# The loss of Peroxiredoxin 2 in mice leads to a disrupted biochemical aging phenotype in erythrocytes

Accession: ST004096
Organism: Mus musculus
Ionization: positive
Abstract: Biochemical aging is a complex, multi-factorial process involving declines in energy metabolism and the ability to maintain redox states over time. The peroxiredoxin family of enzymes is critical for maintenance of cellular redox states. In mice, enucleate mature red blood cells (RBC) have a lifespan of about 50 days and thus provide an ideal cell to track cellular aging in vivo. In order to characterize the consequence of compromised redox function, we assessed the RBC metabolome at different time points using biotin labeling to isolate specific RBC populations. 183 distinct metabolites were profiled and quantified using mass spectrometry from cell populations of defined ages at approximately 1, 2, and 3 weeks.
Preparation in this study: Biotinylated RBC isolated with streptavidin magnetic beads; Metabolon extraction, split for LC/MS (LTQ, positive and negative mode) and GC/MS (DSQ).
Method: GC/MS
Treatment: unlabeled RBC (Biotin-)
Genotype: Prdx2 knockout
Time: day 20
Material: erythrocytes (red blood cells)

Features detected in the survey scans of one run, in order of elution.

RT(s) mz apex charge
205 67.1 1.0e5 -
205 128.6 9.6e4 -
205 98.2 9.5e4 -
205 89.1 8.8e4 -
205 156.9 1.8e5 -
205 139.8 8.3e4 -
205 88.0 7.8e4 -
205 154.7 6.3e4 -
206 267.2 9.9e4 -
206 283.2 7.0e4 -
207 145.7 1.2e5 -
207 206.6 9.0e4 -
207 157.4 1.1e5 -
207 173.1 8.7e4 -
207 114.2 6.9e4 -
207 98.1 6.6e4 -
207 78.0 7.6e4 -
209 221.1 8.6e4 -
210 115.7 2.8e5 -
210 190.2 2.2e5 -
210 171.0 2.2e5 -
210 129.2 1.7e5 -
210 159.3 9.6e4 -
210 282.2 7.9e4 -
210 115.0 3.0e5 -
210 170.1 2.5e5 -
210 132.1 1.9e5 -
210 79.3 1.8e5 -
210 158.0 1.7e5 -
210 103.1 1.6e5 -
210 187.5 1.5e5 -
210 98.0 1.4e5 -
210 128.4 1.1e5 -
210 97.0 8.1e4 -
210 89.2 6.7e4 -
210 79.5 2.5e5 -
210 96.1 1.0e5 -
211 237.2 1.5e5 -
211 68.2 2.7e5 -
211 67.4 1.2e5 -
